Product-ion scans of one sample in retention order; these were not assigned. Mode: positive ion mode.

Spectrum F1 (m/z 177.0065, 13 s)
85.0091 6
94.0397 9
98.9751 100
101.0105 11
106.9613 10
116.9835 10
132.0753 13
143.0161 7
144.9532 8
159.0589 5
159.0864 8
161.0340 10
175.1273 6

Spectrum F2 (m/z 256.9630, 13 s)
53.9126 4
90.9492 4
97.0917 5
98.9748 100
114.9451 4
115.9662 5
116.9852 8
123.0480 5
126.0707 5
130.9624 4
131.9519 5
132.9602 14
139.9999 5
142.9491 9
142.9705 3
143.9613 4
150.9686 8
151.9720 3
154.9279 4
154.9749 4
158.9367 4
158.9961 12
172.9443 4
172.9843 4
173.9571 5
173.9839 6
174.0055 4
177.0042 11
183.1028 4
191.9768 4
195.0208 6
197.0383 5
199.9772 5
208.9816 3
256.9609 6

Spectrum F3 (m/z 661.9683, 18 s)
166.9182 6
329.9591 7
340.8659 9
353.9599 5
374.8313 8
380.8495 5
393.9645 8
428.7870 7
444.8073 8
445.8102 8
478.0032 12
524.8878 12
526.8212 6
539.9958 21
545.9326 11
548.7098 6
558.0278 8
577.6825 5
621.0466 9
622.0270 100
645.8085 7
647.8365 5

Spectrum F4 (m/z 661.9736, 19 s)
247.0063 9
350.8729 13
354.8847 9
354.9409 7
400.8581 8
426.8047 13
436.9330 5
436.9621 8
455.9862 11
464.8782 12
468.7966 11
476.0186 10
477.9847 13
477.9980 9
489.9061 6
501.6524 7
503.8103 8
539.5952 10
540.0045 22
541.7128 7
557.9809 6
562.7257 8
572.7894 8
619.5312 6
622.0328 100

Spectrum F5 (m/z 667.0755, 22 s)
149.0178 5
246.0009 5
291.9284 3
306.8703 3
312.6624 4
347.9511 3
351.9548 7
395.9679 3
413.9782 3
414.9579 3
415.9585 3
432.7736 4
434.9771 4
446.9149 3
455.9944 3
457.9753 5
476.0096 3
477.9885 8
494.7105 4
540.0073 10
542.0041 3
548.2951 3
548.6677 3
553.4243 3
557.3842 3
572.1039 4
576.7889 4
613.7584 3
621.7205 4
622.0281 100
622.3553 4
623.0221 21
624.0271 8
624.0621 9
624.0977 3
625.0287 4

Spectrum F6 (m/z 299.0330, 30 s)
64.0700 3
93.9782 3
109.9071 3
119.0549 3
122.0701 4
123.0703 3
148.0487 4
171.9658 4
172.1145 2
176.2294 3
180.9834 8
181.9828 3
182.7885 2
182.9811 4
197.8266 3
198.9950 100
199.9978 11
200.9921 45
201.9979 9
203.0006 4
203.1962 2
207.2297 3
208.9895 77
209.9941 12
210.9874 38
212.0001 3
235.0875 3
236.7521 4
299.0364 15

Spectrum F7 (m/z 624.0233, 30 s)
167.9416 3
248.9878 3
267.9368 2
289.9516 4
310.9881 2
331.9460 3
333.9482 3
351.9650 7
391.9808 2
393.9688 8
415.9723 2
437.1331 2
455.9916 5
477.9926 3
478.9896 3
540.0026 15
541.0157 6
541.5886 2
558.0275 4
602.0204 2
622.0287 100
622.1380 2
622.2177 2
624.0242 5

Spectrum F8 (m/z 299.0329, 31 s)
77.1103 3
117.0245 2
121.0599 3
122.0751 3
123.0878 2
126.9207 3
146.1409 4
159.0691 4
164.9229 3
167.2036 2
180.9862 5
182.9807 3
195.0394 3
198.9940 100
199.9983 13
200.9917 45
201.9949 3
204.1495 2
205.9149 2
208.9564 3
208.9889 97
209.9894 9
210.0300 2
210.9880 26
211.8842 2
218.9203 3
224.9994 2
227.9950 3
299.0342 19

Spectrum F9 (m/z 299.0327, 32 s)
51.0729 2
87.1200 2
88.0857 2
116.0606 3
117.8520 3
119.0575 3
122.0663 4
125.9258 4
134.8898 3
145.0803 4
165.9998 3
177.7928 2
180.9821 11
182.9712 3
192.0631 3
196.8041 3
198.9940 100
199.9969 9
200.9938 35
201.9935 8
206.1518 3
208.9900 29
209.9089 3
209.9872 6
210.0087 3
210.9860 34
224.0057 3
242.9542 2
299.0349 6

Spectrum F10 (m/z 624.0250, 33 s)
393.9695 2
413.9803 3
415.9716 2
455.9875 3
475.9926 3
477.9886 4
540.0074 11
558.0156 4
622.0295 100
624.0271 2

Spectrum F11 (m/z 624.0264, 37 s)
475.9951 2
477.9917 4
540.0059 10
558.0167 3
622.0293 100
624.0298 2

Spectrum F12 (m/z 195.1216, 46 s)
72.9065 10
98.9701 13
104.0456 19
108.0893 11
114.9492 10
130.9601 11
131.0604 100
132.0689 32
132.9589 11
153.9740 8
179.0596 11

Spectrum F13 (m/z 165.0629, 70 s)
50.9989 14
55.9034 8
72.0110 11
92.0491 43
92.0673 14
108.0655 17
109.0754 100
117.0438 9
119.0601 49
119.9966 8
120.0648 11
121.0664 14
130.0447 9
150.0927 12
163.0613 5

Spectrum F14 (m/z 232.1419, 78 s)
90.9719 15
98.9878 14
117.0028 22
119.0639 14
120.0663 13
123.0480 17
131.0622 14
132.0730 18
133.0804 15
134.0721 14
136.9250 16
142.9467 12
145.0729 16
146.0723 14
147.0786 100
147.1187 16
148.0840 22
156.0737 18
157.0788 18
160.0872 51
169.0828 27
170.0904 12
171.0916 18
172.0909 18
173.1018 15
185.1023 14
186.1029 25
187.1013 17
191.9715 14
195.1058 13
200.1190 12
201.1304 19
202.1200 20
213.1016 15
214.1367 29
215.0652 13

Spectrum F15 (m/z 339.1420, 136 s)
107.0625 10
145.9917 9
146.0703 26
148.0967 9
157.0812 12
159.0563 11
160.0812 9
169.0805 11
183.0947 11
185.0728 10
203.0787 18
205.0977 42
218.0921 50
219.1035 11
222.1151 10
223.1044 52
225.0826 9
229.9565 9
238.1269 28
238.9258 9
239.1244 13
247.0967 12
249.1136 100
250.1257 18
251.1281 10
266.1146 63
293.1458 10
296.1209 16
309.1422 11
311.1503 28
312.1442 10
312.1655 15
321.1376 54
322.1367 9
324.1352 11
339.1465 45

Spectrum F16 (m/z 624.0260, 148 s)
393.9716 3
455.9855 2
475.9933 2
477.9901 4
540.0060 12
541.0121 2
558.0147 6
622.0288 100
624.0323 2

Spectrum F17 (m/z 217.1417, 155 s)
93.9820 11
118.0572 10
129.1325 11
131.0654 13
132.9563 11
133.0707 16
134.0711 12
136.0865 11
143.0872 13
146.0706 12
146.0928 13
147.0787 15
148.0755 25
149.0932 13
154.0728 11
155.0840 10
156.0687 10
158.0783 12
159.0992 10
161.0845 41
162.0917 60
163.0958 14
172.0801 11
172.1091 14
173.0862 13
173.1126 11
174.0889 39
175.0958 34
183.0909 11
187.0010 12
188.1085 16
199.1255 12
200.1198 100
201.1262 22
202.1174 12
213.0929 16

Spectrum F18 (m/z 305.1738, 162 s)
104.0508 6
110.0061 5
113.0559 11
114.0619 6
131.0659 8
132.0675 13
145.0970 5
146.0775 6
148.0872 5
152.1241 5
162.0853 5
164.9203 6
166.9311 6
171.0620 5
171.0962 5
173.1075 8
174.1126 4
187.1171 6
187.1254 4
187.1587 5
198.0866 5
212.0926 5
215.1267 5
221.0822 5
223.0915 5
229.1313 5
232.0816 4
235.0961 19
248.1140 11
251.1283 10
263.1334 6
277.1510 4
289.1479 12
290.1489 12
303.1686 6
305.1769 100

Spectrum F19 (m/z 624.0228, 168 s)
475.9933 2
477.9902 5
540.0060 11
558.0177 4
622.0298 100

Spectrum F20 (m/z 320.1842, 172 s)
119.0466 11
151.1104 9
167.0724 9
171.1165 10
173.1175 7
177.0616 12
195.1226 8
196.0849 10
209.0511 9
209.1403 8
209.9347 9
211.0964 19
223.0990 8
228.1570 10
236.1127 8
241.1040 9
248.1125 12
249.1006 8
261.1175 9
262.1192 8
262.1418 8
273.1269 11
274.1443 10
275.1359 9
283.1451 9
287.1438 8
288.1391 9
290.1171 10
290.1882 9
291.1613 100
292.0984 8
292.1684 23
293.1530 8
302.2274 8
303.1655 9
318.2108 9

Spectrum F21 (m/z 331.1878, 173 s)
53.9871 11
104.0507 14
119.0618 13
131.0580 12
132.0685 16
133.0812 13
145.0752 37
149.0579 21
159.0890 12
170.0931 10
184.0987 19
185.1022 12
199.1251 100
200.1334 25
201.1432 7
210.1076 11
230.1286 6
236.1066 10
248.1076 10
251.1236 15
255.1606 13
261.1189 11
262.1321 11
265.1458 21
268.1773 9
272.1779 15
273.1104 8
274.1433 11
276.1256 9
277.1410 9
291.1673 20
294.0832 8
295.1788 12
301.1429 7
314.1940 11
331.1895 54

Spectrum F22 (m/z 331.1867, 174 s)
80.9856 9
104.9920 9
105.0337 10
131.0618 8
131.0751 10
132.0681 26
133.0769 16
145.0801 20
149.0617 9
149.1004 9
154.1665 12
161.0766 9
166.1432 9
169.0703 8
171.9395 9
175.0906 8
181.0960 8
183.0841 9
184.1028 10
199.1252 100
200.1263 17
201.1293 9
202.1230 8
208.1005 9
211.0888 8
215.9177 10
219.1115 12
228.1600 8
234.1064 10
235.0976 10
248.9665 9
249.1213 9
271.0277 11
286.2048 8
299.1713 10
311.1420 8

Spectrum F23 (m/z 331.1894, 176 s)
104.9900 7
119.0575 10
121.9103 10
131.0626 10
131.0786 6
132.0669 15
133.0737 8
145.0782 22
146.0759 12
147.0847 9
149.0581 8
165.0838 10
169.0677 9
171.0567 7
172.1039 9
179.0730 9
184.1031 11
187.1287 10
197.0998 8
199.1242 100
200.1277 9
200.1692 9
201.1037 6
211.0888 7
213.1247 8
221.0940 9
235.1146 9
236.1280 8
239.1228 7
241.1782 10
248.1108 9
251.1646 11
265.1477 24
305.2112 6
313.2044 6
329.1831 9

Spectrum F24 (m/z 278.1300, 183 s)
84.9597 9
88.9614 8
104.9982 13
107.0582 7
132.9591 8
133.0783 9
137.0183 14
145.0816 16
159.1068 9
167.1188 8
172.0909 13
175.0881 9
177.0367 11
178.0426 11
179.0500 11
185.0185 12
198.9019 12
201.0355 11
201.0569 13
202.0468 11
202.1486 14
205.0696 10
217.1586 8
220.0900 8
227.2330 8
229.1465 6
233.0987 100
233.1522 10
234.1015 24
234.7430 13
235.0935 10
251.1396 11
262.1227 9
268.1613 13
275.9739 13
278.1326 79

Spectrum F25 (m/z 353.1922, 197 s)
80.0685 5
82.9065 7
98.9742 6
107.0845 7
143.1084 10
144.1143 5
145.0707 6
160.9557 6
161.0213 6
169.9533 5
173.0732 5
184.0865 5
193.1833 5
196.9046 5
206.9892 5
211.0993 100
212.1030 6
212.1361 6
219.0587 5
222.0177 5
235.0980 5
236.1077 16
246.0917 5
247.1003 5
250.0159 5
251.1283 11
267.1041 5
274.0909 6
274.9607 5
275.1454 7
275.1850 5
286.0471 5
290.9342 7
294.0937 5
304.1598 7
351.1750 5

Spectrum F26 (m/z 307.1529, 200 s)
120.9353 7
131.0582 7
138.0024 8
139.0955 7
145.0773 6
169.0420 6
183.0977 7
184.0892 7
185.0943 6
189.1390 7
208.0836 6
210.1078 11
211.0968 13
212.1043 6
216.1262 7
221.0802 13
222.0829 9
235.0974 17
235.1423 8
236.1074 100
237.1057 20
243.1951 7
245.1714 8
247.0990 10
247.9262 6
248.1043 26
251.1307 39
259.1084 8
261.1157 12
263.1378 7
272.1097 11
273.1211 8
276.1391 6
289.1489 12
305.1768 10
307.1567 66

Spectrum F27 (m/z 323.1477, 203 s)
119.0619 6
136.0285 9
149.1030 8
158.8385 5
173.0862 8
184.9797 7
207.0836 6
221.0807 19
222.1095 10
224.1234 9
226.0685 6
234.0961 6
234.9532 6
235.0985 22
235.9541 6
236.1059 100
237.1096 14
238.0572 7
248.1075 12
250.1224 30
256.1878 6
262.1253 7
292.1660 5
293.1124 8
294.1140 23
295.1184 13
305.1301 6
305.1539 6
305.1918 6
306.1202 6
306.1447 6
307.1844 6
308.1310 19
320.8130 6
321.1755 13
323.1513 61

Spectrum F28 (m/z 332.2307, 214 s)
105.0330 20
106.0380 8
131.0591 15
132.0683 15
133.0754 9
145.0741 16
145.0923 10
149.0573 17
161.1323 9
170.0959 10
172.0961 10
181.9398 11
185.1077 9
187.1293 9
197.1102 11
201.1008 9
207.1809 9
229.1254 11
229.2187 9
234.1005 10
236.1037 10
241.1351 9
255.1512 8
267.1746 9
269.2017 15
270.2068 11
285.1994 25
286.1946 16
287.2050 14
297.1950 100
298.2003 18
299.1966 11
313.1982 42
314.2253 63
315.1960 14
330.2163 22

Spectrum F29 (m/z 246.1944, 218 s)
64.9421 7
67.0503 4
113.0997 6
114.1286 17
123.8833 6
131.0581 6
132.0665 6
133.0761 100
134.0788 24
135.0792 3
145.0750 6
147.0602 4
150.9101 4
163.0437 4
169.1169 6
170.8852 5
181.0396 8
185.9338 6
188.1366 7
203.9563 5
210.1020 6
216.1312 5
227.1550 4
229.1740 5
230.1710 10

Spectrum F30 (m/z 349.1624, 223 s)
121.0818 9
133.9814 9
141.0890 9
147.0627 9
158.8534 11
159.0540 10
171.1166 10
213.1393 9
221.0866 16
223.1033 9
235.0991 51
236.1051 100
237.0794 9
237.1153 17
241.1351 9
248.1074 9
249.1299 13
259.1039 10
260.1592 9
261.1233 12
262.1194 10
275.1360 17
286.1325 15
288.1595 11
288.7674 9
290.1528 12
292.1625 9
302.1500 10
303.1614 93
304.1687 19
311.2123 10
311.8511 12
316.1711 10
317.1513 9
336.1622 15
349.1647 48

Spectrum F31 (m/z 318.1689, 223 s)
119.0571 100
132.0742 30
141.1126 35
144.1333 32
145.0707 37
148.0994 34
149.9930 45
155.1237 39
172.1039 33
178.8523 30
185.1077 41
191.1571 31
210.0991 39
229.1765 35
232.1422 29
240.9190 29
242.1613 36
243.0998 30
246.1072 36
255.1730 35
257.8997 30
262.1172 56
263.1179 54
265.2968 33
273.2009 44
275.1153 45
276.1474 33
276.7143 45
283.1844 94
284.1801 31
289.1352 32
291.1596 99
300.2046 67
301.2039 53
303.1562 33
316.1510 36

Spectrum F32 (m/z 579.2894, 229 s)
104.9922 10
222.9624 10
262.9959 9
289.1800 11
290.1560 10
290.2360 9
291.1632 76
292.1700 12
294.2404 8
313.1484 12
317.0240 10
319.0631 13
340.9288 11
354.1587 11
387.8907 9
402.7958 9
430.7663 9
437.8359 13
459.1429 11
460.7336 13
484.2201 12
485.2261 9
490.2236 11
490.6860 9
493.1806 10
495.2025 9
500.7003 10
502.2277 11
516.3632 9
522.2455 10
535.7549 10
536.2437 9
537.2587 10
551.2739 11
563.3018 11
579.2943 100

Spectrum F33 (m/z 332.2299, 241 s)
75.9482 6
94.0861 6
105.0316 9
131.0616 8
132.0663 30
133.0754 11
139.1165 8
145.0763 18
147.1137 12
149.0155 6
149.0608 15
159.0941 9
161.0704 12
172.1039 8
173.1071 6
175.0854 9
179.1077 6
185.1158 8
197.1166 6
200.1152 6
215.1545 6
229.9177 6
232.9579 7
233.9362 7
243.1526 7
255.1830 6
258.0946 6
279.1986 7
287.2134 12
297.1999 100
298.1983 30
312.2380 7
314.2220 44
314.2647 10
315.2148 37
316.2106 8

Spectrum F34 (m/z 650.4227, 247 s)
131.0832 5
133.0887 8
147.1035 6
161.1146 4
184.8908 4
186.9928 4
206.9720 5
221.1355 5
235.1543 5
235.1820 6
266.9220 5
272.9332 5
279.1508 5
318.0372 6
338.2155 5
368.8880 5
395.9960 4
400.8025 4
404.9854 5
418.0466 5
419.8969 5
431.4142 4
462.8741 5
476.0130 7
476.8174 4
508.8802 5
523.8813 5
539.4631 5
540.0006 12
540.0690 7
544.0389 5
602.0416 4
622.0239 100
622.1453 6
622.2021 4
623.0327 17

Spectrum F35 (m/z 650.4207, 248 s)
129.0896 5
133.0852 9
147.0977 6
199.1207 5
215.9150 7
219.1079 7
226.9514 6
248.9291 5
249.1802 6
262.9898 6
264.9472 5
300.7465 5
302.9467 5
304.9718 4
333.9551 5
338.2304 8
350.9439 6
417.1365 5
431.2615 4
434.8492 5
442.4874 6
451.7714 5
455.9993 9
457.9079 4
477.9967 6
478.9911 5
494.0082 5
507.9926 5
540.0063 13
541.0251 5
553.8742 5
558.0048 5
602.0223 5
609.3385 6
622.0286 100
623.0364 14

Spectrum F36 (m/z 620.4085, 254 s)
105.9847 5
212.9239 5
269.9410 10
271.9296 5
274.9368 6
287.9478 7
289.9431 5
290.9289 6
291.9407 8
292.9340 6
316.9486 6
329.9636 6
331.9522 20
336.9464 6
349.9668 7
351.9581 10
352.9416 5
353.9542 9
373.9690 5
391.9736 10
393.9687 28
395.9642 11
413.9751 19
414.9567 5
415.9726 16
416.9689 6
433.9772 6
455.9861 24
457.9875 10
475.9932 27
477.0018 5
477.9892 48
540.0065 100
541.0112 19
558.0173 37
559.0121 7

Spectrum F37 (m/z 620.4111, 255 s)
204.9756 5
245.9394 9
247.9330 6
248.9190 5
248.9830 5
267.9429 5
269.9369 9
287.9512 6
289.9467 11
290.9293 5
291.9378 6
329.9597 5
330.9969 5
331.9533 9
349.9584 8
351.9574 12
352.9464 8
371.9706 7
373.9677 4
393.9725 18
395.9686 8
411.9729 5
413.9795 13
415.9729 14
455.9892 21
457.9821 8
475.9929 28
476.9955 5
477.9856 29
478.9834 10
494.0057 8
519.9950 5
540.0060 100
541.0052 13
558.0135 36
559.0182 13

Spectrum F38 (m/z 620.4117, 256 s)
125.9917 5
204.9725 7
247.9300 5
248.9181 5
269.9403 5
287.9465 5
289.9438 7
290.9277 8
291.9365 5
309.9490 5
311.9453 4
329.9614 7
331.0017 5
331.9576 13
333.9470 7
349.9631 5
351.9564 12
353.9539 9
354.9496 5
373.9647 5
391.9761 4
393.9720 23
395.9651 6
411.9919 4
413.9780 12
414.9650 5
415.9715 22
455.9889 27
457.9910 7
475.9938 22
477.9879 46
478.9865 5
495.9986 5
540.0045 100
541.0116 10
558.0171 44

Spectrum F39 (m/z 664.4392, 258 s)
101.0624 12
103.0743 11
133.0853 12
148.1067 11
149.0666 12
175.1408 11
178.1325 11
187.0011 12
232.1333 13
250.1732 12
251.2153 13
262.9895 14
326.8210 10
333.9412 12
339.0076 11
344.9759 10
384.8498 12
412.9681 12
418.8446 11
429.1830 14
432.8075 11
436.8712 10
469.9043 10
470.8833 13
476.0105 14
495.0344 13
498.2117 11
541.0056 11
552.8688 13
556.7991 11
558.0004 13
566.7383 11
602.7449 11
622.0250 100
623.0118 22
628.8670 12

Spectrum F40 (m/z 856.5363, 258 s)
203.1430 3
219.1766 100
220.1781 19
221.1821 5
622.0307 23
623.0321 4

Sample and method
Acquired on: impact
Preparation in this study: Sea surface water extracted on C18 or carbon solid phase; aerosol collected as sea spray; injections of 5-20 uL; reversed-phase LC on Bruker maXis Impact QTOF.
Method: injection 20 uL
Material: sea surface water
Extract: carbon solid-phase filter
Project: CAICE CARB C18 Aerosol Headspace Samples Maxis Impact LCMS Runs
